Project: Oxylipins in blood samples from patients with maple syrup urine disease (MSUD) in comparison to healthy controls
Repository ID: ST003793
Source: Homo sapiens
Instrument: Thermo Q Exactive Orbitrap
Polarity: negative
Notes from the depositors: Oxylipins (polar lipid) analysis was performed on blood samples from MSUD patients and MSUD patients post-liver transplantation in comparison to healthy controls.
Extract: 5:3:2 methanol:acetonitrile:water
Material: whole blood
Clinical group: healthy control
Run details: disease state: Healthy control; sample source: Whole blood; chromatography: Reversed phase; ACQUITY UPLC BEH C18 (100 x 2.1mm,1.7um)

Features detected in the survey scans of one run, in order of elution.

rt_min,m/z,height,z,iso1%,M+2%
2.46,253.098,3.1e5,1,21,-
2.46,435.202,2.1e5,1,27,-
2.46,381.192,1.9e5,-,-,-
2.46,554.218,9.8e4,-,-,-
2.46,345.110,9.7e4,-,-,-
2.46,151.112,8.8e4,-,-,-
2.46,650.296,6.9e4,-,-,-
2.46,269.101,6.6e4,-,-,-
2.46,546.248,3.5e5,-,-,-
2.46,343.130,2.5e5,-,-,-
2.46,518.218,2.3e5,1,25,-
2.46,195.138,9.0e4,-,-,-
2.46,504.239,7.1e4,-,-,-
2.47,236.096,1.3e5,-,-,-
2.47,688.312,9.9e4,-,-,-
2.47,506.253,7.6e4,-,-,-
2.47,630.231,6.3e4,-,-,-
2.48,245.139,4.8e5,-,-,-
2.48,472.662,1.2e5,2,63,-
2.48,639.247,6.9e4,-,-,-
2.48,706.324,6.6e4,-,-,-
2.48,614.277,6.1e4,-,-,-
2.48,273.135,4.1e5,1,14,-
2.48,524.205,2.6e5,1,28,-
2.48,227.090,1.9e5,-,-,-
2.48,213.124,1.0e5,-,-,-
2.48,187.133,9.0e4,-,-,-
2.49,327.100,3.0e5,-,-,-
2.49,341.115,1.8e5,-,-,-
2.49,181.134,1.1e5,-,-,-
2.49,195.102,1.1e5,-,-,-
2.49,428.206,5.6e5,-,-,-
2.49,556.234,1.3e5,-,-,-
2.49,317.071,6.5e4,-,-,-
2.50,228.160,5.3e5,1,12,-
2.50,365.197,5.0e5,1,23,-
2.50,215.129,2.9e5,-,-,-
2.50,160.975,1.8e5,-,-,-
2.50,596.322,1.7e5,1,31,-
2.50,431.229,1.6e5,-,-,-
2.50,149.060,9.5e4,-,-,-
2.50,127.039,7.0e4,-,-,-
2.51,153.091,7.2e4,-,-,-
2.51,467.229,6.9e4,-,-,-
2.51,582.250,6.0e4,-,-,-
2.52,139.112,9.3e4,-,-,-
2.52,634.303,3.1e5,1,30,-
2.52,522.248,1.4e5,-,-,-
2.52,451.211,9.1e4,-,-,-
2.52,408.141,8.2e4,-,-,-
2.52,224.056,8.0e4,-,-,-
2.52,644.286,7.0e4,-,-,-
2.52,265.145,6.6e4,-,-,-
2.52,251.129,6.0e4,-,-,-
2.53,424.155,2.2e5,-,-,-
2.53,279.614,1.2e5,-,-,-
2.53,510.189,1.1e5,-,-,-
2.53,632.205,1.1e5,-,-,-
2.53,316.159,8.9e4,-,-,-
2.53,325.128,7.8e4,-,-,-
2.53,352.154,7.7e4,-,-,-
2.53,283.109,6.9e4,-,-,-
2.54,211.097,2.1e5,-,-,-
2.54,229.054,1.9e5,-,-,-
2.54,127.038,7.6e4,-,-,-
2.54,323.187,7.2e4,-,-,-
2.55,177.128,7.7e4,-,-,-
2.55,113.096,6.8e4,-,-,-
2.56,678.269,3.1e5,1,35,-
2.56,239.129,2.1e5,-,-,-
2.56,183.138,2.0e5,-,-,-
2.56,397.169,8.2e4,-,-,-
2.56,295.116,7.9e4,-,-,-
2.56,550.184,6.1e4,-,-,-
2.56,139.075,6.0e4,-,-,-
2.57,169.122,7.3e4,-,-,-
2.57,492.237,6.4e4,-,-,-
2.57,161.012,9.2e4,-,-,-
2.58,160.975,1.7e5,-,-,-
2.58,251.177,1.0e5,-,-,-
2.58,127.038,7.7e4,-,-,-
2.58,170.832,7.7e4,-,-,-
2.58,593.258,7.3e4,-,-,-
2.58,165.055,3.4e5,-,-,-
2.58,165.128,1.9e5,-,-,-
2.58,311.187,1.0e5,-,-,-
2.58,453.227,8.5e4,-,-,-
2.58,469.162,8.5e4,-,-,-
2.58,179.107,7.2e4,-,-,-
2.58,363.182,6.8e4,-,-,-
2.58,207.102,6.7e4,-,-,-
2.58,273.125,6.0e4,-,-,-
2.59,335.102,5.0e5,1,17,-
2.59,455.229,1.2e5,-,-,-
2.59,191.118,9.3e4,-,-,-
2.59,301.061,8.6e4,-,-,-
2.59,397.072,8.4e4,-,-,-
2.59,287.150,8.1e4,-,-,-
2.59,253.108,7.6e4,-,-,-
2.59,618.268,6.3e4,-,-,-
2.59,403.089,6.0e4,-,-,-
2.60,239.090,2.7e5,-,-,-
2.60,327.136,1.4e5,-,-,-
2.60,389.136,1.3e5,-,-,-
2.60,510.284,1.3e5,-,-,-
2.60,411.239,3.8e5,1,24,-
2.60,416.187,2.1e5,1,28,-
2.60,572.264,1.8e5,1,30,-
2.60,680.285,1.7e5,1,38,-
2.60,127.112,1.4e5,-,-,-
2.60,516.239,6.6e4,-,-,-
2.61,221.118,1.2e5,-,-,-
2.61,464.302,1.1e5,-,-,-
2.61,498.191,1.0e5,-,-,-
2.61,149.047,1.2e5,-,-,-
2.61,288.620,9.4e4,-,-,-
2.61,221.154,7.5e4,-,-,-
2.62,173.117,3.6e5,-,-,-
2.62,160.975,1.7e5,-,-,-
2.62,209.118,1.6e5,-,-,-
2.62,271.155,1.2e5,-,-,-
2.63,239.165,6.1e4,-,-,-
2.63,492.178,4.6e5,1,29,-
2.63,315.099,1.3e5,-,-,-
2.63,397.260,1.2e5,-,-,-
2.63,293.140,9.8e4,-,-,-
2.63,309.171,6.3e4,-,-,-
2.64,597.236,1.4e5,-,-,-
2.64,329.161,8.2e4,-,-,-
2.64,371.126,6.0e4,-,-,-
2.64,160.975,1.7e5,-,-,-
2.65,276.049,4.4e5,-,-,-
2.65,200.129,2.3e5,-,-,-
2.65,245.034,1.7e5,-,-,-
2.65,266.020,1.1e5,-,-,-
2.65,229.057,9.3e4,-,-,-
2.65,302.661,8.4e4,-,-,-
2.65,387.115,7.0e4,-,-,-
2.65,183.063,6.7e4,-,-,-
2.65,344.036,6.4e4,-,-,-
2.65,241.144,2.1e5,-,-,-
2.65,338.020,1.3e5,-,-,-
2.65,547.251,1.2e5,-,-,-
2.66,244.908,9.3e4,-,-,-
2.66,503.134,9.0e4,-,-,-
2.66,193.090,6.8e4,-,-,-
2.66,447.262,6.4e4,-,-,-
2.66,614.236,6.3e4,-,-,-
2.67,592.290,5.2e5,1,33,-
2.67,329.115,3.9e5,1,19,-
2.67,460.213,2.7e5,1,40,-
2.67,459.224,1.6e5,-,-,-
2.67,618.958,1.5e5,-,-,-
2.67,484.211,1.3e5,-,-,-
2.67,425.118,1.3e5,-,-,-
2.67,551.283,1.2e5,-,-,-
2.67,497.117,1.1e5,-,-,-
2.67,246.905,1.0e5,-,-,-
2.67,283.117,9.8e4,-,-,-
2.67,153.127,8.0e4,-,-,-
2.67,347.187,8.0e4,-,-,-
2.67,220.941,8.8e4,-,-,-
2.67,212.849,6.6e4,-,-,-
2.67,222.938,6.4e4,-,-,-
2.68,492.237,8.2e4,-,-,-
2.68,127.039,7.7e4,-,-,-
2.68,522.189,5.5e5,1,32,-
2.68,550.280,4.1e5,-,-,-
2.68,301.061,8.9e4,-,-,-
2.68,590.177,6.9e4,-,-,-
2.68,598.174,6.3e4,-,-,-
2.68,639.277,5.9e4,-,-,-
2.69,283.155,4.5e5,1,17,-
2.69,335.102,4.3e5,1,20,-
2.69,488.208,1.5e5,-,-,-
2.69,401.200,1.4e5,-,-,-
2.69,371.190,1.3e5,-,-,-
2.69,496.211,1.2e5,-,-,-
2.69,397.072,9.9e4,-,-,-
2.69,584.160,9.4e4,-,-,-
2.69,403.088,7.8e4,-,-,-
2.70,197.118,5.5e5,1,14,-
2.70,415.198,2.2e5,1,26,-
2.70,636.316,2.0e5,1,34,-
2.70,602.274,1.0e5,-,-,-
2.70,469.244,7.9e4,-,-,-
2.70,253.098,7.4e4,-,-,-
2.70,249.978,6.5e4,-,-,-
2.70,211.133,1.9e5,-,-,-
2.70,181.086,9.7e4,-,-,-
2.70,129.018,8.3e4,-,-,-
2.70,682.300,8.2e4,-,-,-
2.70,506.253,7.3e4,-,-,-
2.70,371.078,7.2e4,-,-,-
2.70,223.134,7.2e4,-,-,-
2.70,354.993,5.9e4,-,-,-
2.71,203.128,2.5e5,-,-,-
2.71,323.187,1.0e5,-,-,-
2.71,269.130,9.5e4,-,-,-
2.71,333.207,8.9e4,-,-,-
2.71,660.319,1.7e5,-,-,-
2.71,511.218,8.1e4,-,-,-
2.72,532.234,3.4e5,1,30,-
2.72,427.216,6.1e4,-,-,-
2.72,345.228,3.2e5,1,24,-
2.72,160.975,1.8e5,-,-,-
2.72,375.120,8.7e4,-,-,-
2.73,327.135,2.3e5,-,-,-
2.73,472.662,6.1e4,-,-,-
2.74,221.118,1.7e5,-,-,-
2.74,263.106,8.4e4,-,-,-
2.74,403.189,1.1e5,-,-,-
2.74,568.234,1.0e5,-,-,-
2.74,228.132,1.0e5,-,-,-
2.75,646.302,2.2e5,-,-,-
2.75,411.203,1.4e5,-,-,-
2.75,169.122,1.2e5,-,-,-
2.75,373.141,4.2e5,1,22,-
2.76,192.066,4.7e5,1,13,-
2.77,160.975,1.7e5,-,-,-
2.77,239.119,7.5e4,-,-,-
2.77,597.236,7.5e4,-,-,-
2.78,638.274,5.4e5,1,34,-
2.78,472.213,2.7e5,1,28,-
2.78,343.130,2.4e5,1,22,-
2.78,437.218,2.4e5,-,-,-
2.78,799.358,1.5e5,-,-,-
2.78,113.096,1.4e5,-,-,-
2.78,283.109,1.4e5,-,-,-
2.78,371.125,1.3e5,-,-,-
2.78,629.226,1.3e5,1,47,-
2.78,516.239,1.2e5,-,-,-
2.78,265.144,1.2e5,-,-,-
2.78,269.140,1.2e5,-,-,-
2.78,660.256,1.1e5,-,-,-
2.78,654.239,1.0e5,-,-,-
2.78,195.138,8.4e4,-,-,-
2.78,639.247,7.3e4,-,-,-
2.78,684.318,6.8e4,-,-,-
2.78,558.249,6.8e4,-,-,-
2.78,672.318,6.2e4,-,-,-
2.78,313.202,6.1e4,-,-,-
2.78,337.142,2.5e5,-,-,-
2.78,504.239,9.6e4,-,-,-
2.78,399.175,8.2e4,-,-,-
2.80,391.213,6.0e5,1,27,-
2.80,310.164,3.1e5,1,19,-
2.80,179.143,1.9e5,-,-,-
2.80,160.975,1.5e5,-,-,-
2.80,324.158,1.5e5,-,-,-
2.80,496.210,1.1e5,-,-,-
2.80,637.319,5.9e4,-,-,-
2.80,592.254,2.4e5,1,30,-
2.80,225.074,1.8e5,-,-,-
2.80,181.123,1.1e5,-,-,-
2.81,287.045,6.4e4,-,-,-
2.81,277.192,1.3e5,-,-,-
2.81,540.239,1.2e5,-,-,-
2.81,207.102,7.4e4,-,-,-
2.82,415.234,1.1e5,-,-,-
2.82,514.223,8.0e4,-,-,-
2.82,201.149,7.8e4,-,-,-
2.82,647.305,7.0e4,-,-,-
2.82,216.132,6.5e4,-,-,-
2.83,522.188,1.5e5,1,37,-
2.83,326.206,8.3e4,-,-,-
2.84,413.255,3.5e5,1,26,-
2.84,273.135,2.9e5,-,-,-
2.84,160.975,1.8e5,-,-,-
2.84,506.253,1.0e5,-,-,-
2.84,343.071,8.0e4,-,-,-
2.84,415.216,6.7e4,-,-,-
2.85,281.101,3.5e5,1,12,-
2.85,158.892,3.4e5,-,-,-
2.85,215.051,9.7e4,-,-,-
2.85,355.249,8.1e4,-,-,-
2.85,183.138,7.6e4,-,-,-
2.85,145.035,7.3e4,-,-,-
2.85,127.039,6.9e4,-,-,-
2.85,271.072,6.1e4,-,-,-
2.85,464.302,6.1e4,-,-,-
2.86,638.332,1.2e5,1,34,-
2.86,223.046,7.9e4,-,-,-
2.86,312.973,6.2e4,-,-,-
2.86,268.983,1.5e5,-,-,-
2.87,254.623,5.8e5,2,54,-
2.87,218.982,2.4e5,-,-,-
2.87,193.035,1.4e5,-,-,-
2.87,251.096,1.4e5,-,-,-
2.87,343.130,1.3e5,-,-,-
2.87,283.117,9.6e4,-,-,-
2.87,223.097,9.5e4,-,-,-
2.87,216.132,8.8e4,-,-,-
2.87,436.219,6.2e4,-,-,-
2.87,176.858,6.2e4,-,-,-
2.87,510.254,3.0e5,-,-,-
2.87,301.166,7.0e4,-,-,-
2.87,637.320,6.4e4,-,-,-
2.88,169.086,2.4e5,-,-,-
2.88,371.244,2.3e5,-,-,-
2.89,249.113,4.0e5,1,15,-
2.89,311.223,1.1e5,-,-,-
2.89,509.239,8.7e4,-,-,-
2.89,183.102,2.4e5,-,-,-
2.89,528.238,9.9e4,-,-,-
2.89,511.257,9.6e4,-,-,-
2.89,301.202,6.1e4,-,-,-
2.90,528.264,2.6e5,1,32,-
2.90,435.216,2.4e5,-,-,-
2.90,228.132,7.0e4,-,-,-
2.90,239.090,4.3e5,1,11,-
2.90,301.061,1.9e5,-,-,-
2.90,125.096,1.6e5,-,-,-
2.90,195.099,1.2e5,-,-,-
2.90,616.252,1.2e5,-,-,-
2.90,285.083,9.0e4,-,-,-
2.90,399.175,6.9e4,-,-,-
2.90,582.250,6.9e4,-,-,-
2.90,369.048,6.3e4,-,-,-
2.91,263.628,1.8e5,2,41,-
2.91,692.284,1.4e5,1,35,-
2.91,307.078,6.6e4,-,-,-
2.92,280.622,2.4e5,2,29,-
2.92,139.112,9.3e4,-,-,-
2.92,165.128,8.4e4,-,-,-
2.93,289.070,8.0e4,-,-,-
2.93,574.279,2.6e5,1,30,-
2.93,684.318,2.5e5,1,31,-
2.93,437.162,2.0e5,-,-,-
2.93,498.228,1.1e5,-,-,-
2.93,644.285,8.2e4,-,-,-
2.94,197.118,2.3e5,-,-,-
2.94,176.959,7.0e4,-,-,-
2.94,511.288,5.9e4,-,-,-
2.95,640.291,1.8e5,1,32,-
2.95,439.234,7.8e4,-,-,-
2.95,127.075,6.8e4,-,-,-
2.96,399.221,2.3e5,1,32,-
2.96,241.106,2.1e5,-,-,-
2.96,204.966,7.6e4,-,-,-
2.96,155.107,6.6e4,-,-,-
2.96,184.889,6.1e4,-,-,-
2.96,371.190,2.6e5,1,22,-
2.96,283.109,2.2e5,-,-,-
2.96,467.265,7.7e4,-,-,-
2.98,179.071,1.2e5,-,-,-
2.99,448.307,5.4e5,1,29,-
2.99,567.318,9.9e4,-,-,-
2.99,600.297,7.4e4,-,-,-
2.99,648.318,6.5e4,-,-,-
2.99,417.190,6.4e4,-,-,-
2.99,433.185,6.2e4,-,-,-
2.99,269.176,6.2e4,-,-,-
2.99,213.149,2.7e5,-,-,-
2.99,624.339,1.7e5,1,43,-
2.99,556.234,1.6e5,-,-,-
2.99,165.091,1.1e5,-,-,-
2.99,331.192,8.3e4,-,-,-
2.99,311.666,6.5e4,-,-,-
2.99,385.178,6.3e4,-,-,-
3.00,524.244,1.8e5,-,-,-
3.00,578.311,1.3e5,-,-,-
3.01,343.130,1.7e5,-,-,-
3.01,538.223,1.7e5,1,34,-
3.01,222.085,1.3e5,-,-,-
3.01,253.106,8.3e4,-,-,-
3.01,287.952,6.6e4,-,-,-
3.01,301.166,6.5e4,-,-,-
3.01,264.130,6.2e4,-,-,-
3.01,167.107,8.7e4,-,-,-
3.02,528.264,3.9e5,1,29,-
3.02,395.206,2.8e5,1,24,-
3.02,488.244,1.3e5,-,-,-
3.02,613.360,1.3e5,1,36,-
3.02,486.228,1.1e5,-,-,-
3.02,681.153,7.6e4,-,-,-
3.02,570.249,7.2e4,-,-,-
3.02,353.234,5.5e5,-,-,-
3.02,656.287,5.2e5,1,39,-
3.02,263.628,2.2e5,-,-,-
3.02,502.223,1.9e5,-,-,-
3.02,188.883,1.1e5,-,-,-
3.02,387.193,1.0e5,-,-,-
3.02,678.269,7.6e4,-,-,-
3.02,363.195,6.9e4,-,-,-
3.02,299.187,6.6e4,-,-,-
3.03,397.222,4.8e5,1,25,-
3.03,325.202,3.9e5,1,21,-
3.03,149.044,8.7e4,-,-,-
3.03,165.128,8.0e4,-,-,-
3.03,465.209,7.0e4,-,-,-
3.03,335.102,6.2e4,-,-,-
3.04,530.253,1.5e5,-,-,-
3.04,476.183,7.5e4,-,-,-
3.04,354.237,1.4e5,-,-,-
3.04,290.198,1.0e5,-,-,-
3.04,147.029,9.5e4,-,-,-
3.05,365.197,5.7e5,1,23,-
3.05,539.250,4.9e5,1,27,-
3.05,672.318,4.2e5,1,34,-
